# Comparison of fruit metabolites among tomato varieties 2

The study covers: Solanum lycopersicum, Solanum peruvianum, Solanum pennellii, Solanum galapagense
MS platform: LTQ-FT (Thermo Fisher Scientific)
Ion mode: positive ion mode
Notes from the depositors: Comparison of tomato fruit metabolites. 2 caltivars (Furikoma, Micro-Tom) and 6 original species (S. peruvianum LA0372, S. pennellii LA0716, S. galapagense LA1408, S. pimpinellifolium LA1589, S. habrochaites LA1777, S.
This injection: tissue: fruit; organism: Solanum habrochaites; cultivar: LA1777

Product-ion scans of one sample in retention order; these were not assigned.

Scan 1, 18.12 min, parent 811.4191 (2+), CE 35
# peak_mz | I(rel)
666.2264 | 0.15
680.1959 | 0.50
681.0355 | 0.12
722.9292 | 0.15
728.0836 | 0.06
736.7674 | 1.00
737.5049 | 0.36
788.3528 | 0.18
789.0507 | 0.09
793.5627 | 0.08
802.1005 | 0.05
995.3908 | 0.05
1065.3486 | 0.05
1066.3428 | 0.09
1164.4441 | 0.07
1165.5009 | 0.16
1166.5186 | 0.06
1222.5229 | 0.07

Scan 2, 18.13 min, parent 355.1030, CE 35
# peak_mz | I(rel)
144.9966 | 0.05
163.0822 | 1.00

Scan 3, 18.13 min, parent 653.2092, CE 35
# peak_mz | I(rel)
258.2545 | 0.21
360.1486 | 0.30
409.1148 | 0.20
428.3502 | 0.28
443.1618 | 0.53
445.7449 | 0.34
472.4443 | 0.38
473.3339 | 0.32
476.1697 | 0.30
484.8093 | 0.71
491.1421 | 0.25
517.7750 | 0.32
528.3995 | 0.27
545.0989 | 0.31
546.6785 | 0.46
557.9805 | 0.42
569.7766 | 0.39
571.3362 | 0.60
573.1163 | 0.23
588.8235 | 0.26
607.4192 | 0.80
608.0563 | 0.24
609.5174 | 0.32
621.6265 | 0.68
623.3418 | 0.48
635.2680 | 1.00
636.2505 | 0.59
637.1752 | 0.24

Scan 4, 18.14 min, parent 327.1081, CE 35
# peak_mz | I(rel)
133.1775 | 0.06
147.0544 | 0.11
165.1214 | 0.43
174.9814 | 0.14
215.0776 | 0.11
239.1964 | 0.06
250.9772 | 1.00
253.2261 | 0.08
269.0799 | 0.04
271.2754 | 0.04
282.9329 | 0.11
284.0846 | 0.24
289.2604 | 0.07
295.2222 | 0.04
301.7570 | 0.05
304.8633 | 0.07
309.0753 | 0.22
317.8566 | 0.25
318.9472 | 0.06

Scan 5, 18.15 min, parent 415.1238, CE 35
# peak_mz | I(rel)
147.1796 | 0.35
167.1216 | 0.05
210.0795 | 0.06
238.9337 | 0.63
240.2732 | 0.05
241.2572 | 0.13
250.9844 | 0.06
254.2368 | 0.07
266.1685 | 0.08
271.1068 | 0.05
283.9742 | 0.12
305.1222 | 0.20
309.7109 | 0.10
323.0867 | 0.97
323.7910 | 0.05
347.0187 | 0.20
348.6691 | 0.22
350.7124 | 0.18
352.9080 | 0.10
369.0431 | 0.24
371.6953 | 0.08
372.7935 | 0.07
374.1572 | 0.05
384.2573 | 0.07
393.3001 | 0.06
396.2302 | 0.39
397.0855 | 1.00
403.8366 | 0.11

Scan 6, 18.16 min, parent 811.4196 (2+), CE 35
# peak_mz | I(rel)
666.4637 | 0.11
679.8243 | 0.09
680.4811 | 0.45
722.7809 | 0.12
728.1055 | 0.05
736.9484 | 1.00
788.5341 | 0.21
794.0366 | 0.06
1066.4409 | 0.06
1164.4467 | 0.06
1165.4927 | 0.14
1166.4694 | 0.05
1221.7697 | 0.04
1222.5437 | 0.05

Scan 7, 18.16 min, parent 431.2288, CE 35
# peak_mz | I(rel)
171.1111 | 0.09
187.0592 | 0.11
219.1125 | 0.08
233.1050 | 1.00
251.1479 | 0.25
253.2617 | 0.08
267.8314 | 0.11
268.9211 | 0.08
292.6937 | 0.09
317.0036 | 0.17
318.1652 | 0.16
350.1734 | 0.19
351.2686 | 0.12
356.2920 | 0.08
365.7337 | 0.09
374.9851 | 0.09
381.1978 | 0.18
381.8205 | 0.30
385.2406 | 0.08
393.9474 | 0.13
395.2885 | 0.42
399.4367 | 0.29
407.3528 | 0.15
409.6759 | 0.23
412.9880 | 0.64
414.2247 | 0.16
422.0922 | 0.56
423.4659 | 0.13

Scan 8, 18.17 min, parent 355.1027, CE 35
# peak_mz | I(rel)
145.1330 | 0.05
163.0282 | 1.00
310.0639 | 0.05

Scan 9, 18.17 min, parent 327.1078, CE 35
# peak_mz | I(rel)
99.0238 | 0.05
133.1468 | 0.08
163.0096 | 0.04
165.1298 | 0.26
175.0733 | 0.13
177.1268 | 0.05
215.1503 | 0.14
250.9224 | 1.00
253.2615 | 0.10
278.0959 | 0.10
278.7420 | 0.05
281.2250 | 0.06
283.1003 | 0.10
284.1138 | 0.21
304.8995 | 0.19
309.1017 | 0.17
313.8983 | 0.07
317.6680 | 0.11

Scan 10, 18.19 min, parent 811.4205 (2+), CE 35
# peak_mz | I(rel)
666.2365 | 0.10
680.2293 | 0.35
680.8685 | 0.09
722.8442 | 0.10
728.0728 | 0.05
736.9473 | 1.00
788.3488 | 0.14
789.1839 | 0.04
793.6458 | 0.09
1066.4797 | 0.06
1164.4901 | 0.06
1165.4895 | 0.16
1166.5281 | 0.04
1222.5134 | 0.06

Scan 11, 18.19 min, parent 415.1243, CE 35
# peak_mz | I(rel)
147.0878 | 0.40
216.0982 | 0.12
238.9760 | 0.34
243.1604 | 0.10
251.0550 | 0.08
252.2160 | 0.17
253.0877 | 0.27
254.0412 | 0.13
255.2067 | 0.20
283.7421 | 0.15
305.1418 | 0.08
323.0535 | 0.61
334.1009 | 0.11
344.6551 | 0.08
346.7678 | 0.27
351.1492 | 0.07
355.1344 | 0.09
375.3195 | 0.07
378.2598 | 0.09
383.1450 | 0.09
385.2312 | 0.10
396.2808 | 1.00
397.1401 | 0.76
398.0973 | 0.10
403.8016 | 0.49
405.8121 | 0.55
406.6732 | 0.80
408.7197 | 0.10

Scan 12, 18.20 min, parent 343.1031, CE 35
# peak_mz | I(rel)
163.1617 | 0.06
181.0879 | 0.08
237.2785 | 0.05
261.8024 | 0.10
273.8626 | 0.09
274.9947 | 0.26
294.7493 | 0.08
297.2644 | 0.15
298.1783 | 0.15
298.8763 | 0.18
302.1637 | 0.07
307.0186 | 0.07
309.1121 | 0.04
314.9967 | 0.06
315.9227 | 0.05
325.0614 | 1.00
326.9515 | 0.14
329.7369 | 0.10
334.0156 | 0.20
334.8746 | 0.07

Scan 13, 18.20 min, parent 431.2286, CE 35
# peak_mz | I(rel)
163.1369 | 0.26
169.0880 | 0.18
221.2202 | 0.18
233.0716 | 0.18
266.0553 | 0.25
269.0472 | 0.62
283.1711 | 0.16
309.6840 | 0.33
317.2007 | 0.32
341.2081 | 0.18
343.0795 | 0.31
344.3033 | 0.33
349.6652 | 0.24
357.8332 | 0.32
359.3819 | 0.42
365.9099 | 0.18
371.3154 | 0.17
374.1863 | 0.17
381.8376 | 0.91
384.7408 | 0.29
386.1580 | 0.45
387.7235 | 0.19
395.0221 | 0.23
399.4326 | 0.45
413.0827 | 1.00
414.4234 | 0.39
415.3231 | 0.23
422.1914 | 0.49

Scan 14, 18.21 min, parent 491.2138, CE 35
# peak_mz | I(rel)
146.9976 | 0.06
149.1286 | 0.11
163.0820 | 0.06
167.0248 | 0.31
205.1032 | 0.17
207.0850 | 0.18
222.2094 | 0.08
276.2390 | 0.06
278.1866 | 0.08
293.1244 | 0.22
294.0726 | 0.20
295.1617 | 1.00
325.0188 | 0.06
328.9870 | 0.81
355.0597 | 0.06
367.1945 | 0.09
371.0537 | 0.05
384.9469 | 0.13
389.4021 | 0.05
395.2959 | 0.16
409.8290 | 0.16
439.7874 | 0.07
453.8855 | 0.07
473.1176 | 0.41
474.2318 | 0.14
475.4804 | 0.11
479.2029 | 0.05
481.9331 | 0.11

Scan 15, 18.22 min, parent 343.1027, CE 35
# peak_mz | I(rel)
163.2106 | 0.14
181.1747 | 0.06
243.1203 | 0.06
251.0330 | 0.13
255.2189 | 0.09
269.2090 | 0.06
271.7836 | 0.08
274.1382 | 0.10
274.9958 | 0.74
277.9068 | 0.09
279.9691 | 0.26
281.8695 | 0.21
296.2754 | 0.07
298.9290 | 0.10
300.1314 | 0.08
305.7048 | 0.19
307.1195 | 0.05
307.8064 | 0.07
311.3046 | 0.43
314.1148 | 0.06
315.1849 | 0.38
320.9677 | 0.06
325.1204 | 1.00
326.0637 | 0.16
326.8386 | 0.21
329.1047 | 0.08
334.1631 | 0.29
334.7659 | 0.36

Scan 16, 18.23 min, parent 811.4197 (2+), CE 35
# peak_mz | I(rel)
666.2170 | 0.12
667.0205 | 0.06
680.3577 | 0.56
722.9688 | 0.17
728.0120 | 0.05
736.7650 | 1.00
737.5065 | 0.33
788.5089 | 0.25
793.5255 | 0.11
794.2785 | 0.06
1066.3929 | 0.07
1164.4498 | 0.07
1165.4614 | 0.17
1166.5154 | 0.07
1222.6344 | 0.09

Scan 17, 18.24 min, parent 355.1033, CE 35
# peak_mz | I(rel)
163.1046 | 1.00
193.1407 | 0.05
309.9023 | 0.12
337.2264 | 0.08

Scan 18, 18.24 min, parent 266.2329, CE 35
# peak_mz | I(rel)
155.1340 | 0.04
166.1301 | 0.09
167.0748 | 0.09
174.1164 | 0.05
195.2078 | 0.06
202.0164 | 0.37
203.0160 | 0.06
221.1573 | 0.05
237.9401 | 1.00
239.0281 | 0.05
242.2344 | 0.08
249.1893 | 0.20
258.1270 | 0.14

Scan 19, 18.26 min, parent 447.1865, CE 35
# peak_mz | I(rel)
145.1905 | 0.55
195.1333 | 0.54
202.8659 | 0.49
222.1966 | 0.14
233.1090 | 0.13
267.0480 | 0.25
285.2121 | 0.66
297.8401 | 0.34
300.1365 | 0.18
317.1031 | 0.20
323.1500 | 0.27
330.2083 | 0.16
332.9826 | 0.51
335.8189 | 0.15
342.7090 | 0.18
350.8823 | 0.17
365.7680 | 0.33
390.3742 | 0.65
392.7560 | 0.27
395.8305 | 0.14
397.8069 | 0.34
399.3966 | 0.23
403.0269 | 0.16
405.1540 | 0.26
415.3065 | 0.21
419.0729 | 0.19
429.1510 | 1.00
431.7539 | 0.25

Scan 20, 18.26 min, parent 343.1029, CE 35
# peak_mz | I(rel)
181.1145 | 0.09
228.2641 | 0.04
229.9180 | 0.04
237.0712 | 0.05
238.2158 | 0.04
240.3017 | 0.08
243.2251 | 0.18
252.0994 | 0.09
274.2420 | 0.11
275.1127 | 0.50
279.0685 | 0.08
283.0808 | 0.05
286.1064 | 0.08
297.3123 | 0.13
298.3480 | 0.15
299.2365 | 0.11
300.9882 | 0.04
307.3217 | 0.11
311.2624 | 0.14
319.7349 | 0.14
321.0558 | 0.14
324.9970 | 1.00
326.2431 | 0.09
333.7969 | 0.29
334.7352 | 0.25

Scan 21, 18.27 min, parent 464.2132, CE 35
# peak_mz | I(rel)
145.0616 | 0.12
163.0141 | 0.24
231.1801 | 0.10
248.9748 | 0.05
270.9057 | 0.05
285.0101 | 1.00
288.8395 | 0.06
324.3152 | 0.06
325.0182 | 0.40
446.7230 | 0.05

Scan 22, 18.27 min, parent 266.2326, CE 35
# peak_mz | I(rel)
155.0633 | 0.06
166.1048 | 0.09
166.9827 | 0.09
173.9406 | 0.09
195.1058 | 0.06
201.9827 | 0.48
221.2470 | 0.05
222.2842 | 0.06
223.1997 | 0.07
238.0718 | 1.00
239.0275 | 0.05
248.1892 | 0.04
249.1245 | 0.27

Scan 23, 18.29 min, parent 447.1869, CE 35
# peak_mz | I(rel)
185.0878 | 0.16
187.0811 | 0.14
191.9935 | 0.08
255.2724 | 0.09
266.3023 | 0.11
275.0507 | 0.12
276.9650 | 0.24
278.3277 | 0.09
280.0662 | 0.16
285.2122 | 0.36
291.2345 | 0.17
333.2042 | 0.11
342.3960 | 0.10
360.8894 | 0.28
365.3605 | 0.51
377.1863 | 0.10
401.1866 | 0.26
403.1214 | 0.26
405.2976 | 0.15
409.7635 | 0.26
411.1574 | 0.26
414.9780 | 0.30
419.2518 | 0.10
422.6548 | 0.12
424.1463 | 0.17
429.2513 | 1.00
430.5237 | 0.50
437.7198 | 0.60

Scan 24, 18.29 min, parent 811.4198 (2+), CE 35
# peak_mz | I(rel)
666.2669 | 0.14
680.2766 | 0.53
681.0654 | 0.11
722.7480 | 0.13
723.5071 | 0.06
728.1309 | 0.06
736.7938 | 1.00
737.4201 | 0.33
788.5108 | 0.25
793.2256 | 0.04
793.8276 | 0.06
794.4529 | 0.05
995.4106 | 0.06
1066.4495 | 0.07
1164.6721 | 0.11
1165.5137 | 0.16
1166.5176 | 0.04
1222.5199 | 0.07

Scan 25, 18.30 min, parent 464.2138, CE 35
# peak_mz | I(rel)
145.0477 | 0.13
162.9702 | 0.23
189.1147 | 0.04
231.0597 | 0.12
249.0088 | 0.08
271.0971 | 0.05
284.9481 | 1.00
324.9901 | 0.43

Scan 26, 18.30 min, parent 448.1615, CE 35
# peak_mz | I(rel)
286.1501 | 1.00

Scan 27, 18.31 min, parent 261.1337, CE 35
# peak_mz | I(rel)
135.0691 | 0.05
171.0730 | 0.09
179.1850 | 0.05
182.1416 | 0.04
187.1322 | 0.04
188.1214 | 0.15
201.0057 | 1.00
203.2501 | 0.05
215.1236 | 0.12
217.0236 | 0.44
218.9501 | 0.10
220.0547 | 0.07
224.9702 | 0.07
229.0945 | 0.05
233.1083 | 0.10
243.0957 | 0.51
251.8668 | 0.07

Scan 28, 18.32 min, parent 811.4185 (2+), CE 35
# peak_mz | I(rel)
666.1704 | 0.11
666.9373 | 0.05
680.2241 | 0.42
680.9780 | 0.15
722.8642 | 0.10
723.5775 | 0.04
736.8136 | 1.00
737.5175 | 0.25
788.5035 | 0.20
793.3007 | 0.04
794.0854 | 0.06
1065.5112 | 0.04
1066.4659 | 0.05
1164.4906 | 0.07
1165.5466 | 0.19
1166.5330 | 0.05
1222.5695 | 0.07

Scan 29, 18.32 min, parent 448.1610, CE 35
# peak_mz | I(rel)
286.1567 | 1.00

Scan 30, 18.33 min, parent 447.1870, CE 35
# peak_mz | I(rel)
159.1126 | 0.06
194.9303 | 0.11
199.1296 | 0.05
225.2100 | 0.05
243.2135 | 0.10
244.2239 | 0.09
255.0453 | 0.14
259.1522 | 0.05
277.9333 | 0.17
285.1378 | 0.44
324.9675 | 0.05
341.7651 | 0.12
350.9098 | 0.33
359.2719 | 0.14
366.0697 | 0.08
366.7547 | 0.15
375.3541 | 0.17
393.1664 | 0.10
397.0253 | 0.07
401.0001 | 0.14
402.6773 | 0.07
403.3568 | 0.07
410.9797 | 0.13
413.2859 | 0.27
427.3648 | 0.14
429.1750 | 1.00
430.4018 | 0.51
437.9719 | 0.97

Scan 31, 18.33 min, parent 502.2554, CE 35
# peak_mz | I(rel)
163.1843 | 0.08
220.0858 | 0.76
222.1250 | 0.17
239.2519 | 0.04
250.1858 | 0.16
252.2607 | 0.14
266.2096 | 0.08
293.1050 | 0.19
310.2776 | 1.00
323.3291 | 0.08
340.3093 | 0.67
470.2110 | 0.15
484.2445 | 0.12
485.2591 | 0.32

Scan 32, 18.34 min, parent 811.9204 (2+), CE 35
# peak_mz | I(rel)
666.2241 | 0.05
666.9490 | 0.09
680.1816 | 0.19
680.8150 | 0.32
681.4533 | 0.09
723.3596 | 0.11
737.1365 | 1.00
737.9665 | 0.22
788.8158 | 0.18
789.4167 | 0.06
794.1793 | 0.09
802.6432 | 0.05
1067.4666 | 0.04
1164.4906 | 0.05
1165.5066 | 0.09
1166.4724 | 0.15
1223.5917 | 0.07

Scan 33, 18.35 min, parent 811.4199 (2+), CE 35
# peak_mz | I(rel)
665.9589 | 0.05
666.6285 | 0.13
679.9133 | 0.16
680.5320 | 0.42
722.9986 | 0.16
727.8281 | 0.04
736.7883 | 1.00
737.4799 | 0.31
788.3516 | 0.16
788.9615 | 0.08
793.7508 | 0.12
802.0744 | 0.05
1066.4432 | 0.08
1164.4065 | 0.09
1165.5562 | 0.22
1166.6130 | 0.05
1221.6427 | 0.04
1222.5559 | 0.07

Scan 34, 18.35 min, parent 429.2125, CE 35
# peak_mz | I(rel)
177.0202 | 0.54
179.0490 | 0.55
236.0790 | 0.30
266.2319 | 0.33
267.0079 | 1.00
298.2499 | 0.26
307.3646 | 0.21
309.1580 | 0.56
314.1295 | 0.28
339.3632 | 0.33
341.0062 | 0.54
341.8068 | 0.20
343.7205 | 0.37
346.7010 | 0.30
347.7508 | 0.37
358.2295 | 0.44
368.7762 | 0.18
376.4533 | 0.20
383.0927 | 0.76
385.3238 | 0.75
387.3103 | 0.23
390.2742 | 0.39
395.7178 | 0.37
401.1048 | 0.29
407.1908 | 0.20
410.6891 | 0.32
411.3050 | 0.77
419.9406 | 0.90

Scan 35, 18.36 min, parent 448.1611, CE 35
# peak_mz | I(rel)
286.1378 | 1.00

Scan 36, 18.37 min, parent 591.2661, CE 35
# peak_mz | I(rel)
337.2089 | 0.11
338.7855 | 0.05
374.7463 | 0.06
390.0967 | 0.10
397.7618 | 0.06
402.7332 | 0.10
411.1208 | 0.08
418.8312 | 0.06
426.9167 | 0.07
429.1014 | 0.28
443.2648 | 0.06
471.7284 | 0.06
495.3165 | 0.15
505.4762 | 0.06
511.4616 | 0.06
517.2928 | 0.12
526.0800 | 0.08
526.7830 | 0.06
529.1619 | 0.19
545.2153 | 0.16
555.3296 | 0.22
559.5925 | 0.08
561.7244 | 0.15
565.7226 | 0.07
567.3740 | 0.10
573.3105 | 1.00
574.2124 | 0.07
581.8317 | 0.13

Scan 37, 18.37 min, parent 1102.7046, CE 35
# peak_mz | I(rel)
339.3177 | 0.07
391.7426 | 0.06
485.2941 | 0.19
486.4093 | 0.14
487.3439 | 0.05
504.2559 | 0.06
598.3751 | 0.04
607.3326 | 0.07
608.2798 | 0.09
647.3900 | 0.18
648.3444 | 0.23
665.2163 | 0.78
666.4136 | 1.00
746.2563 | 0.07
891.7344 | 0.05
892.5430 | 0.09
893.4803 | 0.05
971.4321 | 0.10
989.3865 | 0.07
1044.3154 | 0.30
1084.5186 | 0.34

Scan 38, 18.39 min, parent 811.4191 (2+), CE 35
# peak_mz | I(rel)
666.5695 | 0.14
679.9114 | 0.17
680.5633 | 0.51
722.8333 | 0.13
723.5687 | 0.07
736.8006 | 1.00
737.4499 | 0.35
788.5703 | 0.23
793.6577 | 0.11
995.3802 | 0.04
1065.4097 | 0.04
1066.4567 | 0.09
1164.4457 | 0.09
1165.5200 | 0.23
1166.5331 | 0.06
1222.5148 | 0.10

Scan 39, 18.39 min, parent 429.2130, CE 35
# peak_mz | I(rel)
184.1906 | 0.13
210.7648 | 0.08
216.2129 | 0.06
247.2460 | 0.29
263.3144 | 0.04
267.1372 | 0.73
298.3070 | 0.12
309.1601 | 0.18
313.7429 | 0.13
319.3571 | 0.05
322.0081 | 0.13
331.1414 | 0.53
332.7285 | 0.08
341.3080 | 0.12
358.2543 | 0.06
376.1971 | 0.07
383.0081 | 0.23
385.2532 | 0.39
393.0894 | 0.07
397.3689 | 0.21
410.9570 | 1.00
412.4161 | 0.06
419.4646 | 0.10
420.1358 | 0.10

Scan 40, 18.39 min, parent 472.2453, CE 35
# peak_mz | I(rel)
236.1410 | 0.06
373.2452 | 0.05
383.2067 | 0.14
397.2174 | 0.11
401.2596 | 0.08
454.2853 | 0.41
455.2625 | 1.00
456.2754 | 0.08

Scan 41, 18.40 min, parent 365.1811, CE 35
# peak_mz | I(rel)
133.0889 | 0.07
146.1686 | 0.11
187.2182 | 0.06
200.9019 | 0.12
203.1684 | 0.47
221.1599 | 0.20
233.0998 | 0.11
245.1989 | 0.11
251.1759 | 0.27
263.8277 | 0.07
277.1387 | 0.12
284.7761 | 0.22
301.0794 | 0.07
305.1219 | 0.15
307.1959 | 0.06
311.1082 | 0.08
321.0089 | 0.39
327.2912 | 0.15
328.3388 | 0.16
334.9952 | 0.18
337.0120 | 0.18
338.2082 | 0.09
343.8606 | 0.44
347.2533 | 1.00
348.0219 | 0.39
350.2737 | 0.12
355.8496 | 0.32
357.1785 | 0.57

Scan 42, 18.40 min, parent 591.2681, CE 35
# peak_mz | I(rel)
231.1528 | 0.28
239.2556 | 0.09
249.0329 | 0.07
251.0703 | 0.08
337.1716 | 0.15
343.2080 | 0.08
379.3266 | 0.13
410.9111 | 0.14
427.9965 | 0.17
428.8480 | 0.19
429.5103 | 0.32
486.5125 | 0.13
510.8240 | 0.08
516.3159 | 0.19
525.4987 | 0.11
526.3651 | 0.15
527.3282 | 0.09
530.9138 | 0.11
545.2988 | 0.23
550.4257 | 0.13
555.1299 | 0.24
558.5681 | 0.28
559.3906 | 0.17
570.0374 | 0.11
573.1686 | 1.00
574.0158 | 0.12
580.5453 | 0.10
582.1962 | 0.19

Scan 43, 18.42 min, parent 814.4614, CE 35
# peak_mz | I(rel)
574.3133 | 0.32
605.2109 | 0.08
634.3484 | 1.00
652.2700 | 0.09

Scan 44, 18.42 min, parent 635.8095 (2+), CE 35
# peak_mz | I(rel)
221.0908 | 0.46
351.2149 | 0.11
369.2533 | 0.11
387.3302 | 0.20
388.2969 | 0.10
395.2903 | 0.10
397.3516 | 0.23
398.2419 | 0.07
415.2800 | 0.27
423.0970 | 0.17
455.2012 | 0.08
473.1473 | 0.21
474.0902 | 0.17
489.5107 | 0.08
490.6761 | 0.11
544.2211 | 0.08
558.3517 | 0.09
561.0062 | 0.07
573.4196 | 0.11
575.3974 | 0.39
591.3852 | 0.11
598.2186 | 0.08
599.1660 | 0.14
603.3752 | 0.23
614.0075 | 0.07
617.4056 | 1.00
618.1780 | 0.58
619.0871 | 0.09

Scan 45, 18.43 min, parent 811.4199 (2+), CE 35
# peak_mz | I(rel)
666.3756 | 0.16
680.2173 | 0.48
680.9848 | 0.19
722.7774 | 0.18
728.1096 | 0.04
736.7789 | 1.00
737.4923 | 0.36
788.3731 | 0.19
789.1667 | 0.08
793.7209 | 0.13
801.9308 | 0.04
1066.3870 | 0.07
1164.4821 | 0.08
1165.4878 | 0.20
1166.4702 | 0.08
1222.5800 | 0.07
1223.5278 | 0.05

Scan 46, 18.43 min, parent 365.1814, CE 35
# peak_mz | I(rel)
185.0217 | 0.24
187.1405 | 0.11
203.2415 | 0.17
217.9120 | 0.04
263.1091 | 0.07
275.1831 | 0.06
275.8130 | 0.08
277.0903 | 0.18
284.2343 | 0.05
293.3235 | 0.12
305.9869 | 0.04
311.3104 | 0.05
319.1064 | 0.19
320.8801 | 0.06
322.2563 | 0.08
328.7534 | 0.04
334.2739 | 0.15
336.8080 | 0.05
347.2191 | 1.00
348.2349 | 0.33
356.1102 | 0.34
356.9997 | 0.25

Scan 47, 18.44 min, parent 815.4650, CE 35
# peak_mz | I(rel)
574.3583 | 0.08
575.4537 | 0.24
605.3503 | 0.04
606.2722 | 0.05
634.5259 | 0.27
635.4116 | 1.00
653.3170 | 0.04

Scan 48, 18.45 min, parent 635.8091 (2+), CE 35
# peak_mz | I(rel)
221.1337 | 0.90
225.1025 | 0.20
341.2514 | 0.23
367.1425 | 0.21
387.1572 | 0.21
388.1910 | 0.17
395.5864 | 0.19
397.3157 | 0.53
415.2889 | 0.27
423.1299 | 0.21
456.1152 | 0.23
463.0035 | 0.18
474.2982 | 0.50
489.6766 | 0.20
525.4615 | 0.18
548.4643 | 0.37
554.5185 | 0.24
571.4760 | 0.41
575.2697 | 0.24
592.2134 | 0.19
603.3113 | 0.26
604.3008 | 0.85
610.9383 | 0.18
617.3210 | 1.00
618.1778 | 0.43
619.5479 | 0.25
626.3914 | 0.49
840.0408 | 0.18

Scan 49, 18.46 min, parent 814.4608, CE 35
# peak_mz | I(rel)
574.4002 | 0.26
605.2511 | 0.08
634.3242 | 1.00

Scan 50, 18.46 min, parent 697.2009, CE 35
# peak_mz | I(rel)
343.2479 | 0.09
348.9004 | 0.15
354.2925 | 0.23
372.9399 | 0.12
379.1873 | 0.15
397.2463 | 0.12
414.4318 | 0.08
424.8337 | 0.08
464.2206 | 0.09
471.4250 | 0.12
494.0481 | 0.07
504.7349 | 0.10
523.0845 | 0.17
535.1502 | 1.00
544.9770 | 0.08
549.0389 | 0.35
595.4092 | 0.10
600.6857 | 0.31
601.8923 | 0.08
616.7707 | 0.16
637.5480 | 0.15
664.9557 | 0.07
667.2829 | 0.13
669.7641 | 0.13
679.1843 | 0.59
679.8442 | 0.16
680.5181 | 0.19
688.3563 | 0.11

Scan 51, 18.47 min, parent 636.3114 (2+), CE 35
# peak_mz | I(rel)
221.2072 | 0.25
231.0770 | 0.15
267.2447 | 0.08
324.2081 | 0.08
370.1284 | 0.20
384.9528 | 0.15
388.1439 | 0.63
393.2960 | 0.14
397.1921 | 0.10
398.3745 | 0.21
401.7860 | 0.07
415.3685 | 0.17
435.8241 | 0.10
444.5449 | 0.08
464.1511 | 0.15
469.2655 | 0.08
474.3388 | 0.44
524.2426 | 0.11
539.3596 | 0.12
540.4940 | 0.15
545.4739 | 0.10
555.9990 | 0.21
564.2283 | 0.08
603.7646 | 0.13
604.3883 | 0.23
618.3199 | 1.00
626.5975 | 0.17
841.4518 | 0.09
